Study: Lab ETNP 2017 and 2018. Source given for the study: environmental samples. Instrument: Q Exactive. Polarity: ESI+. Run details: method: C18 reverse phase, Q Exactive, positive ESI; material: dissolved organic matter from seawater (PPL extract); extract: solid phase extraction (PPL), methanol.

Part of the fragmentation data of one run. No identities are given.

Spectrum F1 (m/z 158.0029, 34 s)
mass_to_charge = np.array([78.9972,97.0076,106.9919,116.9617,125.0024,134.9723,158.0028])
rel_int = np.array([11,44,48,3,100,3,2])

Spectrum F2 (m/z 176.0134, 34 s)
mass_to_charge = np.array([78.9972,97.0076,106.9919,125.0025,148.0184,158.0029,176.0134])
rel_int = np.array([4,25,34,100,3,21,17])

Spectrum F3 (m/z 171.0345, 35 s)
mass_to_charge = np.array([78.9972,88.9527,97.0077,102.0132,102.0220,106.9632,107.0009,112.0064,120.0238,120.0324,124.9737,130.0079,130.0170,138.0428,148.0183,166.0377])
rel_int = np.array([9,10,81,3,6,3,4,2,45,7,2,49,33,3,100,2])

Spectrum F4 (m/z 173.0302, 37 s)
mass_to_charge = np.array([90.9033,97.0077,99.0033,122.0193,131.9299,132.0036,149.9405,150.0143,167.9513])
rel_int = np.array([12,3,10,58,6,15,33,100,4])

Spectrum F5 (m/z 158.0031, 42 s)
mass_to_charge = np.array([78.9972,84.9598,97.0077,98.0602,102.0914,102.9704,106.9920,114.0914,125.0026])
rel_int = np.array([7,8,42,2,3,2,44,3,100])

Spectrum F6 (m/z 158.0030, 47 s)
mass_to_charge = np.array([78.9972,84.9598,97.0077,102.9704,106.9920,125.0026,158.0028])
rel_int = np.array([8,10,42,3,41,100,2])

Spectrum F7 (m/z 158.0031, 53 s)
mass_to_charge = np.array([78.9973,84.9600,97.0077,98.0601,102.0913,106.9920,125.0026,158.0030])
rel_int = np.array([8,2,40,2,3,42,100,2])

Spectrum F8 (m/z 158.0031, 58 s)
mass_to_charge = np.array([78.9972,97.0077,102.0916,106.9920,125.0026,158.0031])
rel_int = np.array([7,41,2,41,100,2])

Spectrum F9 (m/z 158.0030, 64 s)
mass_to_charge = np.array([78.9972,97.0077,102.0915,106.9920,112.0758,125.0026,158.0032])
rel_int = np.array([8,40,3,42,2,100,2])

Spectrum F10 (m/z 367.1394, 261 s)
mass_to_charge = np.array([171.1169,203.1064,215.1070,229.1215,239.1076,243.1017,257.1174,261.1113,275.1288,285.1133,285.1490,289.1086,303.1224,321.1363,331.1182,349.1308,349.1708,367.1423])
rel_int = np.array([34,31,55,34,29,48,57,35,41,48,31,40,85,56,61,90,30,100])

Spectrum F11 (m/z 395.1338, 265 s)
mass_to_charge = np.array([157.1011,215.1066,239.1069,257.1174,271.1333,285.1134,285.1491,303.1234,313.1078,313.1448,331.1172,331.1520,359.1096,359.1531,377.1183,377.1666,378.1596,395.1285])
rel_int = np.array([25,28,25,25,24,40,30,27,32,33,39,36,29,34,45,42,27,100])

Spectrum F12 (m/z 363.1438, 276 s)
mass_to_charge = np.array([157.1017,211.1121,213.1279,227.1067,243.1021,253.1226,255.1378,257.1168,271.1333,299.1288,299.1654,303.1269,317.1405,327.1236,327.1607,345.1373,345.1769,363.1469])
rel_int = np.array([25,21,17,19,17,21,18,25,26,42,20,20,41,25,17,43,23,100])

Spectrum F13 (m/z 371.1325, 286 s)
mass_to_charge = np.array([169.0474,201.0907,203.0910,215.1069,225.0742,247.0959,261.1114,289.1071,289.1426,290.1448,307.1175,335.1115,336.1135,336.1503,353.1222,354.1242,354.1646,371.1309])
rel_int = np.array([11,6,7,7,16,8,8,8,6,6,9,7,7,13,7,7,9,100])

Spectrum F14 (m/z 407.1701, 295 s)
mass_to_charge = np.array([151.0756,253.1219,265.1232,269.1169,283.1339,297.1488,315.1226,315.1597,325.1071,325.1438,343.1172,343.1553,361.1299,361.1685,371.1519,389.1217,389.1630,407.1730])
rel_int = np.array([20,25,21,28,31,24,33,28,20,35,31,37,23,21,35,32,52,100])

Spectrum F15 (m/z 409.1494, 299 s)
mass_to_charge = np.array([227.1071,239.1066,253.1225,257.1177,271.1323,285.1127,299.1282,303.1242,317.1393,327.1221,327.1599,345.1326,363.1422,373.1261,373.1678,391.1329,391.1859,409.1450])
rel_int = np.array([22,31,23,30,30,29,25,22,22,34,34,42,34,29,27,43,34,100])

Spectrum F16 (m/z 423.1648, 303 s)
mass_to_charge = np.array([123.0803,157.1015,211.1120,239.1076,253.1222,257.1182,297.1487,299.1288,313.1435,327.1219,341.1402,345.1363,359.1498,377.1605,387.1434,405.1557,406.1526,423.1698])
rel_int = np.array([18,19,20,23,31,25,18,26,17,19,27,27,44,25,28,51,18,100])

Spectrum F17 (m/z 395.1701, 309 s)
mass_to_charge = np.array([187.1113,225.1276,229.1223,243.1016,257.1177,271.1329,285.1486,303.1223,313.1434,317.1383,331.1172,331.1540,341.1386,349.1266,349.1649,359.1488,377.1154,377.1624])
rel_int = np.array([49,41,49,42,42,67,70,44,72,42,62,89,41,56,44,91,60,100])

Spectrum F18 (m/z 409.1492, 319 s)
mass_to_charge = np.array([145.1015,241.1224,257.1174,257.1536,271.1329,285.1115,299.1643,313.1434,317.1400,327.1587,345.1352,345.1695,363.1434,373.1269,373.1669,391.1325,391.1816,409.1439])
rel_int = np.array([17,21,20,17,27,21,21,23,19,27,31,32,21,23,29,31,25,100])

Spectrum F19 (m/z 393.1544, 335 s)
mass_to_charge = np.array([171.1170,199.1117,241.1226,255.1383,269.1196,283.1326,301.1433,311.1282,311.1647,315.1231,329.1384,329.1754,347.1468,357.1308,357.1736,375.1417,375.1868,393.1520])
rel_int = np.array([17,16,22,20,21,20,21,22,15,19,28,21,24,27,21,38,22,100])

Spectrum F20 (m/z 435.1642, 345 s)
mass_to_charge = np.array([105.0699,171.1168,173.0962,183.1171,189.0918,209.1320,311.1288,325.1802,343.1162,353.1377,353.1748,371.1484,371.1872,389.1606,399.1410,417.1479,417.1924,435.1615])
rel_int = np.array([14,10,10,10,11,11,11,12,10,14,11,15,13,13,10,12,19,100])

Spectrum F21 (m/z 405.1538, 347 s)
mass_to_charge = np.array([125.0596,135.0803,183.1170,243.1386,281.1171,285.1490,313.1446,327.1598,341.1389,341.1764,345.1711,359.1492,359.1868,369.1317,369.1698,387.1445,387.1807,405.1521])
rel_int = np.array([6,6,7,7,7,6,6,9,11,11,7,11,8,8,7,14,14,100])

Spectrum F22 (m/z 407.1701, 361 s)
mass_to_charge = np.array([171.1167,199.1122,213.1280,255.1390,269.1548,283.1332,297.1479,301.1432,315.1597,325.1436,329.1378,343.1546,343.1913,361.1658,371.1490,371.1878,389.1542,407.1736])
rel_int = np.array([19,17,19,23,18,25,21,17,18,26,22,38,17,26,23,17,31,100])

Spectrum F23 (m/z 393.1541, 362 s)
mass_to_charge = np.array([171.1169,227.1066,255.1377,269.1180,283.1333,283.1701,297.1483,301.1443,311.1283,311.1648,315.1237,329.1385,329.1759,357.1340,357.1726,375.1397,375.1872,393.1497])
rel_int = np.array([16,15,19,17,20,13,15,15,15,18,14,29,22,21,26,38,26,100])

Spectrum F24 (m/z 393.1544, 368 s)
mass_to_charge = np.array([213.1276,241.1227,255.1376,269.1542,283.1343,283.1704,287.1281,311.1643,315.1227,315.1599,329.1406,329.1776,333.1324,347.1494,357.1707,375.1407,375.1857,393.1513])
rel_int = np.array([11,16,12,15,12,11,11,12,11,14,17,19,12,17,16,28,20,100])

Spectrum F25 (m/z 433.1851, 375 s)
mass_to_charge = np.array([93.0701,119.0861,131.0855,147.0809,157.1008,253.1227,269.1172,271.1322,291.1380,309.1513,323.1654,327.1587,337.1789,341.1744,369.1701,387.1826,397.1631,415.1722])
rel_int = np.array([52,54,50,50,46,59,51,47,49,57,48,48,46,75,99,57,69,100])

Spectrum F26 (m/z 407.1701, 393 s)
mass_to_charge = np.array([83.0493,157.1019,173.0965,227.1078,255.1385,269.1187,297.1479,311.1286,325.1444,329.1395,343.1536,347.1493,361.1649,371.1493,375.1440,389.1540,389.2009,407.1678])
rel_int = np.array([12,12,12,12,13,12,11,15,11,12,20,13,13,15,12,25,11,100])

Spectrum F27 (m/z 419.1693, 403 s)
mass_to_charge = np.array([159.1171,171.1171,185.1330,281.1540,295.1683,309.1490,313.1435,337.1809,341.1762,355.1536,355.1921,373.1635,373.2043,383.1878,387.1456,401.1584,401.2009,419.1642])
rel_int = np.array([6,11,7,8,8,6,7,7,7,8,10,8,8,9,7,13,8,100])

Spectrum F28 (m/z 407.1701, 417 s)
mass_to_charge = np.array([121.1013,185.0962,189.0907,227.1076,241.1228,269.1541,283.1339,315.1594,329.1388,329.1754,343.1557,343.1905,361.1653,371.1468,371.1877,389.1593,389.1985,407.1667])
rel_int = np.array([12,13,13,12,15,13,15,17,16,14,18,13,18,12,16,24,22,100])

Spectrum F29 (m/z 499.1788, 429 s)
mass_to_charge = np.array([83.0857,93.0699,111.0439,133.1013,299.0257,339.1061,353.1209,367.1364,499.1751])
rel_int = np.array([6,6,5,6,6,19,14,15,100])

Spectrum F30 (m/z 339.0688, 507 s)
mass_to_charge = np.array([84.9599,95.0857,102.9704,107.0857,120.9811,123.0808,171.1175,173.1326,187.1117,288.0579,288.0875,298.0420,306.0685,307.1528,316.0529,321.1710,334.0637,339.0693])
rel_int = np.array([84,3,20,3,7,4,3,3,3,31,3,19,17,3,100,4,30,5])

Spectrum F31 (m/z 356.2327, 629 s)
mass_to_charge = np.array([121.0648,227.1281,320.2563,356.2300])
rel_int = np.array([2,5,100,10])

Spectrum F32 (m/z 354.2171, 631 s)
mass_to_charge = np.array([178.1200,192.0996,318.2406,354.2175])
rel_int = np.array([5,16,100,29])

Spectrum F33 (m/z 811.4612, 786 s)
mass_to_charge = np.array([195.1810,198.9648,230.9929,270.9862,273.1819,286.9797,288.9677,288.9976,297.7490,301.2116,329.0284,385.1490,453.0833,453.2845,555.2214,583.2538,642.7203,811.4622])
rel_int = np.array([1,2,1,10,2,1,1,4,1,3,17,1,1,1,30,21,1,100])

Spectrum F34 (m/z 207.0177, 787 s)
mass_to_charge = np.array([115.9642,116.9720,133.9748,138.9802,156.9909,165.9912,184.0019,207.0179])
rel_int = np.array([100,8,43,2,12,8,15,2])

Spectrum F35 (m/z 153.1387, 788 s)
mass_to_charge = np.array([79.9967,88.0044,89.0021,98.0074,98.0172,100.0145,101.0112,110.0164,111.0205,111.9685,112.0180,115.9641,117.9596,118.9674,129.9792,135.9702,140.9756,153.1388])
rel_int = np.array([5,7,100,38,5,11,26,4,2,9,46,3,29,5,4,18,10,24])

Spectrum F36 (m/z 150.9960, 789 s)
mass_to_charge = np.array([77.9990,87.0042,96.0094,99.0137,100.0244,110.0202,113.9638,128.0194,131.9744])
rel_int = np.array([15,100,6,5,3,19,56,6,29])

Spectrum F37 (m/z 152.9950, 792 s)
mass_to_charge = np.array([79.9968,88.0044,88.9525,89.0021,97.0096,98.0074,100.0144,101.0115,109.0198,111.0204,111.9685,112.0181,115.9643,117.9596,129.9791,135.9703,140.9755,152.9953])
rel_int = np.array([7,15,15,100,9,50,30,11,5,6,66,36,6,24,32,15,11,5])
